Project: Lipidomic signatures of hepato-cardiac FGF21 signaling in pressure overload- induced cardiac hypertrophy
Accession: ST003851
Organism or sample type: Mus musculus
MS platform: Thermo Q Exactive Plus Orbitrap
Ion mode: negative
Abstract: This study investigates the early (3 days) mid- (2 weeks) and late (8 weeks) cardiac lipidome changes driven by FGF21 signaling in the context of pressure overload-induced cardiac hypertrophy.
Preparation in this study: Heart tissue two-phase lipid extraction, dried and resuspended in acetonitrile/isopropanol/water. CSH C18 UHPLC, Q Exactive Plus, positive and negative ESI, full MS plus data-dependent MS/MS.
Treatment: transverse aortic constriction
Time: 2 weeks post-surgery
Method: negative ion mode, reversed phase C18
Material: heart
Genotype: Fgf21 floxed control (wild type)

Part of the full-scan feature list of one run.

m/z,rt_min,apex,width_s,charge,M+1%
371.0154,7.75,8.7e4,21,-,-
230.9881,7.75,8.4e4,6,-,-
305.0233,7.75,8.3e4,29,-,-
353.0051,7.75,7.8e4,29,-,-
347.0140,7.75,7.1e4,14,-,-
509.0444,7.75,6.9e4,13,-,-
281.0057,7.75,6.8e4,20,-,-
841.5797,7.76,1.6e5,10,-,-
212.9102,7.76,1.2e5,14,-,-
832.5133,7.76,1.2e5,9,-,-
419.0332,7.76,9.6e4,25,-,-
825.5504,7.76,7.3e4,21,-,-
903.4245,7.76,6.5e4,6,-,-
862.4552,7.78,1.1e5,11,1,45
315.0080,7.78,8.0e4,30,-,-
698.5149,7.78,7.8e4,7,-,-
639.0662,7.78,7.1e4,4,-,-
507.0285,7.78,7.0e4,8,-,-
205.0086,7.78,7.0e4,34,-,-
449.0070,7.78,6.8e4,16,-,-
635.0541,7.78,6.7e4,8,-,-
912.4560,7.79,1.9e5,13,-,-
844.5355,7.79,1.3e5,10,-,-
876.4506,7.79,1.0e5,9,1,78
245.0039,7.79,8.1e4,8,-,-
1001.5070,7.79,7.2e4,8,-,-
481.0132,7.79,6.9e4,13,-,-
505.0121,7.79,6.5e4,21,-,-
840.5769,7.80,3.5e5,9,-,-
794.5344,7.80,8.1e4,12,-,-
257.0051,7.80,8.0e4,7,-,-
399.0104,7.80,7.8e4,16,-,-
866.4552,7.81,3.7e5,11,1,26
212.9973,7.81,8.9e4,14,-,-
395.0155,7.81,7.8e4,18,-,-
307.0024,7.81,7.4e4,16,-,-
865.6068,7.83,8.7e4,9,-,-
429.0371,7.83,7.3e4,33,-,-
268.9857,7.84,7.6e4,18,-,-
863.4372,7.85,1.5e5,14,-,-
351.0091,7.85,1.1e5,40,-,-
1480.0376,7.85,1.1e5,8,1,97
473.2829,7.85,1.1e5,21,-,-
684.4978,7.85,8.9e4,9,-,-
545.0260,7.85,8.2e4,11,-,-
358.9962,7.85,6.8e4,25,-,-
160.9726,7.86,1.4e5,77,-,-
527.0159,7.86,7.5e4,9,-,-
220.8867,7.88,2.2e5,3,-,-
782.5345,7.88,1.7e5,10,1,47
311.1692,7.88,1.1e5,38,-,-
539.0353,7.88,8.7e4,19,-,-
1430.0234,7.89,1.1e5,4,-,-
768.5553,7.89,1.1e5,15,-,-
791.5926,7.89,9.0e4,11,-,-
812.4395,7.89,8.5e4,9,-,-
317.0070,7.89,7.4e4,9,-,-
353.0248,7.89,7.4e4,33,-,-
637.0334,7.89,6.7e4,14,-,-
890.4655,7.90,2.1e5,9,1,65
736.5522,7.90,1.4e5,15,1,42
899.5669,7.90,1.2e5,9,1,66
568.4952,7.91,2.0e5,10,1,47
671.0349,7.91,9.3e4,11,-,-
245.0041,7.91,7.2e4,4,-,-
235.0030,7.92,9.6e4,10,-,-
625.0310,7.92,8.3e4,3,-,-
202.9964,7.92,6.7e4,7,-,-
391.2264,7.92,6.7e4,5,-,-
889.4049,7.94,1.3e5,12,1,56
876.4697,7.94,1.1e5,7,-,-
627.0294,7.94,7.0e4,24,-,-
187.0966,7.95,9.7e4,45,-,-
886.4057,7.95,9.0e4,7,-,-
439.0032,7.95,7.0e4,8,-,-
731.4891,7.96,2.2e5,9,1,43
747.1757,7.96,1.4e5,7,-,-
600.5217,7.96,1.3e5,12,-,-
897.4474,7.98,1.5e5,15,-,-
760.5297,7.98,1.4e5,14,-,-
746.8472,7.98,9.5e4,8,3,174
894.4071,7.98,7.7e4,5,-,-
1492.0758,7.98,6.9e4,6,-,-
893.4075,7.98,6.8e4,7,-,-
894.4450,7.99,3.4e5,14,-,-
1498.0450,7.99,1.2e5,6,-,-
850.5516,8.00,2.7e5,3,-,-
258.9007,8.00,2.0e5,19,-,-
220.8867,8.00,9.8e4,13,-,-
152.9956,8.00,8.0e4,17,-,-
896.4449,8.01,3.8e5,16,-,-
745.8462,8.01,1.7e5,11,-,-
609.0382,8.01,8.0e4,12,-,-
892.4051,8.02,1.6e5,12,-,-
577.0321,8.02,8.8e4,23,-,-
799.5496,8.03,1.9e5,10,1,48
327.2336,8.03,8.3e4,5,-,-
906.5510,8.05,1.4e5,9,-,-
579.0281,8.05,8.4e4,35,-,-
814.5015,8.06,2.2e5,13,1,61
649.0333,8.06,7.2e4,8,-,-
860.5804,8.06,6.9e4,8,-,-
509.0442,8.06,6.7e4,9,-,-
1489.0477,8.07,2.8e5,8,1,43
839.5908,8.07,1.6e5,11,-,-
413.0262,8.07,7.8e4,7,-,-
349.0135,8.08,9.0e4,5,-,-
189.0072,8.08,7.0e4,27,-,-
459.0279,8.08,6.4e4,7,-,-
641.0450,8.10,8.4e4,7,-,-
527.0348,8.10,7.7e4,13,-,-
1488.0440,8.11,3.1e5,9,-,-
267.0099,8.11,9.0e4,19,-,-
710.5141,8.11,7.9e4,10,-,-
685.0514,8.11,6.9e4,6,-,-
524.2790,8.11,6.6e4,6,-,-
848.5801,8.12,3.7e5,10,1,57
156.9798,8.12,2.5e5,80,-,-
789.5552,8.12,9.8e4,10,-,-
363.0296,8.12,8.7e4,11,-,-
587.0146,8.12,8.7e4,5,-,-
187.9408,8.12,8.6e4,20,-,-
463.0228,8.12,8.5e4,25,-,-
367.0041,8.12,8.4e4,36,-,-
597.0191,8.12,7.9e4,10,-,-
511.0401,8.12,7.5e4,9,-,-
332.9985,8.12,6.9e4,6,-,-
659.0363,8.12,6.7e4,19,-,-
735.0489,8.12,6.6e4,14,-,-
925.4530,8.13,2.0e5,5,1,51
595.0229,8.13,8.5e4,18,-,-
890.4587,8.13,7.9e4,12,-,-
591.0480,8.13,7.0e4,7,-,-
369.0360,8.13,6.8e4,9,-,-
762.5659,8.14,1.4e5,12,-,-
888.4532,8.14,7.7e4,13,-,-
563.0165,8.14,6.8e4,24,-,-
843.5857,8.15,1.5e5,6,-,-
598.5059,8.15,1.1e5,8,-,-
712.4837,8.15,9.4e4,5,-,-
567.0288,8.15,7.8e4,31,-,-
391.0033,8.15,7.5e4,10,-,-
623.0347,8.15,7.2e4,35,-,-
809.5540,8.15,6.9e4,8,-,-
497.0248,8.16,1.1e5,6,-,-
415.0215,8.16,1.0e5,6,-,-
787.5981,8.16,9.0e4,13,-,-
782.5065,8.16,7.8e4,6,-,-
585.0194,8.16,7.2e4,16,-,-
503.0162,8.16,6.9e4,7,-,-
637.0330,8.16,6.5e4,32,-,-
889.4538,8.18,1.5e5,14,-,-
495.0288,8.18,8.8e4,9,-,-
445.0321,8.18,6.7e4,20,-,-
924.4726,8.19,3.4e5,14,1,67
808.5507,8.19,1.6e5,10,-,-
838.4553,8.19,1.0e5,11,-,-
1482.0534,8.19,8.5e4,9,1,85
555.0293,8.19,6.9e4,28,-,-
741.0400,8.19,6.5e4,8,-,-
826.5519,8.20,2.3e5,12,-,-
781.5031,8.20,1.1e5,9,-,-
916.4207,8.20,1.0e5,10,-,-
339.2005,8.20,8.8e4,56,-,-
389.0066,8.20,7.1e4,14,-,-
840.5171,8.21,1.8e5,11,-,-
915.4209,8.21,8.5e4,12,-,-
771.8245,8.21,7.4e4,10,1,55
773.2303,8.21,7.2e4,7,-,-
639.0291,8.21,6.8e4,26,-,-
331.0228,8.21,6.4e4,17,-,-
327.0076,8.22,7.7e4,6,-,-
589.0321,8.22,7.2e4,34,-,-
891.4290,8.22,7.1e4,10,-,-
627.0293,8.22,7.0e4,22,-,-
215.0129,8.22,6.9e4,10,-,-
194.9234,8.22,6.5e4,40,-,-
152.9952,8.24,7.4e4,4,-,-
912.4201,8.24,6.4e4,4,1,90
920.4608,8.25,3.5e5,12,-,-
201.8581,8.25,2.6e5,20,-,-
918.4211,8.25,1.4e5,9,1,42
816.5563,8.25,1.4e5,7,-,-
349.0136,8.25,1.1e5,24,-,-
399.0099,8.25,9.1e4,9,-,-
298.9964,8.25,7.9e4,30,-,-
917.4221,8.26,1.0e5,7,-,-
258.9008,8.27,3.5e5,17,1,27
198.8635,8.27,1.2e5,21,-,-
611.0341,8.27,8.7e4,35,-,-
157.8997,8.27,8.1e4,15,-,-
171.0188,8.27,7.4e4,36,-,-
527.0152,8.27,7.0e4,31,-,-
734.5142,8.28,2.1e5,9,1,51
902.4649,8.28,1.1e5,9,1,71
202.8564,8.28,8.3e4,15,-,-
902.4873,8.28,7.9e4,11,-,-
381.0201,8.28,6.9e4,26,-,-
868.5993,8.30,1.3e5,12,-,-
841.5204,8.30,9.3e4,14,-,-
429.0372,8.30,6.9e4,25,-,-
212.9973,8.31,9.3e4,12,-,-
485.0249,8.31,6.8e4,22,-,-
264.9910,8.31,6.5e4,20,-,-
848.4558,8.32,2.5e5,12,1,56
449.0071,8.32,7.1e4,19,-,-
433.0486,8.32,6.8e4,24,-,-
483.0457,8.32,6.7e4,37,-,-
557.0254,8.32,6.5e4,16,-,-
864.4504,8.34,1.9e5,17,1,71
433.0121,8.34,1.0e5,31,-,-
257.0052,8.34,8.4e4,21,-,-
481.0132,8.34,8.0e4,28,-,-
911.4303,8.35,9.9e4,10,-,-
862.5624,8.35,9.5e4,16,1,58
245.0041,8.35,8.2e4,9,-,-
511.0401,8.35,7.8e4,23,-,-
246.9999,8.36,1.2e5,25,-,-
234.9997,8.36,8.2e4,35,-,-
204.9886,8.36,6.7e4,21,-,-
513.0194,8.36,6.7e4,28,-,-
193.9258,8.37,3.3e5,75,-,-
212.9102,8.37,1.9e5,13,-,-
293.1763,8.37,9.3e4,71,-,-
547.0217,8.37,7.6e4,33,-,-
230.9882,8.37,7.0e4,18,-,-
195.0066,8.37,6.9e4,19,-,-
170.9863,8.38,1.3e5,81,-,-
767.5326,8.38,1.1e5,9,-,-
215.8454,8.38,9.1e4,10,-,-
487.0207,8.38,8.2e4,24,-,-
397.0309,8.38,6.9e4,31,-,-
896.4449,8.38,6.9e4,13,-,-
363.0095,8.38,6.5e4,14,-,-
751.5393,8.39,1.6e5,10,-,-
222.8839,8.39,1.4e5,14,-,-
252.9906,8.39,7.3e4,22,-,-
301.0120,8.39,6.8e4,22,-,-
220.8868,8.40,1.7e5,13,-,-
268.9858,8.40,7.2e4,29,-,-
763.5985,8.40,6.9e4,7,-,-
897.4598,8.41,2.3e5,10,1,60
200.9972,8.41,1.2e5,25,-,-
561.0371,8.41,9.1e4,37,-,-
451.0392,8.41,9.1e4,24,-,-
202.9930,8.41,8.1e4,25,-,-
752.5250,8.43,2.0e5,11,1,55
337.0299,8.43,9.8e4,23,-,-
551.0337,8.43,7.4e4,20,-,-
342.8559,8.44,1.8e5,12,-,-
826.5623,8.44,1.4e5,18,-,-
222.9994,8.44,1.0e5,19,-,-
164.9957,8.44,6.4e4,21,-,-
187.9773,8.45,1.1e5,14,-,-
473.2831,8.45,1.0e5,33,-,-
437.0235,8.45,9.2e4,18,-,-
176.9971,8.45,8.3e4,19,-,-
245.0042,8.45,7.9e4,8,-,-
281.0057,8.45,7.6e4,29,-,-
987.5277,8.45,7.3e4,6,-,-
401.0064,8.45,7.3e4,28,-,-
162.9976,8.45,7.2e4,27,-,-
912.4554,8.45,7.2e4,15,-,-
453.0184,8.45,7.1e4,17,-,-
913.4542,8.46,2.7e5,11,1,59
152.9957,8.46,1.0e5,23,-,-
265.0107,8.46,9.4e4,40,-,-
395.0156,8.46,8.1e4,17,-,-
445.0320,8.46,6.6e4,12,-,-
965.5073,8.47,8.9e4,8,1,71
353.0046,8.47,6.9e4,14,-,-
187.1060,8.47,6.6e4,18,-,-
341.8580,8.48,1.3e5,11,-,-
192.9885,8.48,9.0e4,34,-,-
387.0272,8.48,8.5e4,27,-,-
601.0311,8.48,8.2e4,40,-,-
423.0085,8.48,7.8e4,37,-,-
1208.7735,8.48,7.7e4,6,-,-
768.5468,8.48,7.5e4,11,-,-
368.9999,8.48,6.8e4,26,-,-
307.0026,8.48,6.8e4,17,-,-
369.0363,8.49,7.7e4,17,-,-
479.0339,8.49,6.9e4,38,-,-
226.9943,8.50,1.1e5,25,-,-
371.0155,8.50,7.5e4,22,-,-
615.0463,8.50,6.6e4,26,-,-
283.0014,8.51,1.1e5,21,-,-
200.1185,8.51,1.1e5,19,-,-
1207.7699,8.51,9.5e4,8,-,-
447.0279,8.51,8.0e4,35,-,-
851.6007,8.51,7.4e4,6,-,-
780.5677,8.51,6.9e4,9,-,-
185.0022,8.51,6.8e4,20,-,-
501.0366,8.53,9.0e4,28,-,-
353.0249,8.53,8.4e4,27,-,-
308.9983,8.53,8.3e4,28,-,-
300.9920,8.53,7.7e4,32,-,-
483.0092,8.53,7.4e4,22,-,-
321.0183,8.53,7.2e4,21,-,-
315.0079,8.53,6.7e4,18,-,-
238.9946,8.53,6.5e4,17,-,-
305.0232,8.54,9.1e4,24,-,-
451.0029,8.54,7.6e4,23,-,-
230.9879,8.54,7.5e4,6,-,-
340.8602,8.54,6.7e4,10,-,-
625.0499,8.54,6.5e4,34,-,-
188.9972,8.55,1.2e5,20,-,-
209.0036,8.55,9.4e4,24,-,-
339.0089,8.55,9.2e4,17,-,-
206.9879,8.55,8.1e4,27,-,-
229.0090,8.55,8.1e4,28,-,-
323.0139,8.56,1.4e5,20,-,-
405.0175,8.56,1.1e5,22,-,-
417.0175,8.56,6.7e4,23,-,-
842.5924,8.57,3.8e5,9,1,50
1027.5229,8.57,3.6e5,19,-,-
865.6196,8.57,1.8e5,7,-,-
469.0298,8.57,1.0e5,23,-,-
289.0119,8.57,7.4e4,30,-,-
511.0213,8.57,6.6e4,11,-,-
875.5670,8.59,9.8e4,9,-,-
198.9409,8.59,8.8e4,6,-,-
994.5748,8.59,8.0e4,4,-,-
183.0064,8.59,7.6e4,26,-,-
947.5815,8.59,7.5e4,4,-,-
571.0414,8.59,6.8e4,21,-,-
621.0381,8.59,6.5e4,25,-,-
525.0559,8.59,6.4e4,10,-,-
259.0011,8.60,1.5e5,21,-,-
269.0056,8.60,7.4e4,18,-,-
399.0269,8.60,6.9e4,18,-,-
547.0586,8.60,6.9e4,24,-,-
864.6135,8.61,2.3e5,8,-,-
672.4985,8.61,1.7e5,14,-,-
421.0124,8.61,7.8e4,65,-,-
1028.5248,8.62,2.1e5,19,-,-
869.5693,8.62,2.1e5,9,-,-
161.8928,8.62,1.0e5,8,-,-
365.0249,8.62,9.9e4,73,-,-
319.0027,8.62,8.7e4,24,-,-
871.5686,8.62,8.4e4,8,-,-
413.0061,8.62,8.3e4,24,-,-
641.0255,8.62,7.7e4,8,-,-
297.0171,8.62,7.3e4,26,-,-
248.9991,8.62,7.2e4,22,-,-
641.0451,8.62,6.5e4,24,-,-
932.5436,8.63,2.7e5,12,-,-
877.7396,8.63,1.4e5,12,-,-
206.9719,8.63,1.2e5,7,-,-
715.5656,8.63,1.1e5,13,-,-
202.9388,8.63,1.0e5,13,-,-
629.0616,8.63,7.4e4,12,-,-
203.9402,8.63,7.3e4,7,-,-
201.9399,8.64,1.5e5,12,-,-
778.5413,8.64,9.6e4,11,-,-
545.0257,8.64,7.1e4,37,-,-
895.5823,8.65,1.9e5,13,-,-
702.5089,8.65,1.2e5,10,-,-
673.5011,8.65,1.2e5,7,-,-
808.5492,8.65,1.1e5,7,-,-
220.9838,8.65,6.5e4,26,-,-
716.5670,8.66,1.0e5,6,-,-
517.0313,8.66,8.0e4,9,-,-
219.7764,8.66,7.1e4,7,-,-
445.0121,8.66,6.4e4,21,-,-
819.5511,8.67,3.5e5,5,-,-
946.5810,8.67,1.8e5,15,-,-
992.5693,8.69,3.1e5,16,1,65
870.4471,8.69,2.2e5,10,-,-
178.9766,8.69,7.1e4,9,-,-
933.5458,8.70,1.7e5,8,-,-
871.4463,8.71,2.8e5,11,-,-
870.5613,8.71,1.3e5,13,-,-
947.5816,8.71,1.0e5,11,-,-
321.0183,8.71,7.8e4,6,-,-
214.9930,8.72,1.0e5,10,-,-
883.6051,8.73,2.0e5,13,-,-
203.9401,8.73,6.5e4,10,-,-
818.5469,8.74,3.0e5,8,-,-
381.0198,8.74,1.1e5,8,-,-
431.0159,8.74,8.4e4,36,-,-
601.0307,8.74,8.1e4,19,-,-
379.0031,8.74,7.3e4,7,-,-
227.9727,8.74,6.9e4,12,-,-
913.5811,8.75,2.5e5,10,1,44
1026.5237,8.75,2.2e5,18,-,-
373.0112,8.75,1.5e5,32,-,-
816.5558,8.75,1.3e5,11,-,-
786.5664,8.75,7.8e4,16,-,-
233.0039,8.76,1.4e5,37,-,-
803.5442,8.76,9.5e4,7,-,-
547.0212,8.76,9.4e4,8,-,-
707.0531,8.76,7.1e4,32,-,-
887.5658,8.77,2.7e5,11,1,65
789.5267,8.77,1.1e5,6,-,-
835.5345,8.77,1.1e5,11,-,-
212.9972,8.77,1.0e5,9,-,-
515.0151,8.77,1.0e5,44,-,-
367.0041,8.77,8.6e4,5,-,-
477.0183,8.77,8.2e4,39,-,-
